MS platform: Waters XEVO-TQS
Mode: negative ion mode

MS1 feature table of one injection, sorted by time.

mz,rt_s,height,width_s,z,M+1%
200.573,178,2.6e6,37,-,-
132.390,178,2.6e6,16,-,-
136.872,178,2.6e6,24,-,-
218.179,178,2.4e6,32,-,-
217.475,178,2.4e6,37,-,-
236.745,178,2.4e6,42,-,-
315.039,178,2.3e6,16,-,-
236.617,178,2.3e6,37,-,-
217.923,178,2.3e6,42,-,-
298.778,178,2.2e6,21,-,-
298.714,178,2.2e6,24,-,-
233.416,178,2.1e6,34,-,-
314.975,178,2.1e6,42,-,-
312.990,178,1.8e6,16,-,-
127.909,178,1.8e6,42,-,-
135.207,178,1.8e6,16,-,-
282.710,178,1.7e6,45,-,-
238.857,178,1.7e6,13,-,-
234.376,178,1.7e6,47,-,-
225.349,178,1.7e6,32,-,-
225.221,178,1.6e6,37,-,-
237.257,178,1.6e6,29,-,-
217.731,178,1.6e6,42,-,-
221.252,178,1.6e6,34,-,-
127.845,178,1.6e6,34,-,-
283.222,178,1.4e6,63,-,-
230.855,178,1.4e6,21,-,-
156.719,178,1.3e6,24,-,-
236.361,178,9.4e5,18,-,-
234.632,180,4.3e6,50,-,-
134.631,180,4.2e6,24,-,-
234.952,180,4.1e6,29,-,-
232.455,180,4.0e6,29,-,-
133.030,180,3.9e6,32,-,-
134.887,180,3.7e6,16,-,-
200.701,180,3.4e6,34,-,-
200.637,180,3.2e6,40,-,-
236.937,180,3.2e6,32,-,-
133.094,180,3.2e6,24,-,-
132.774,180,3.0e6,40,-,-
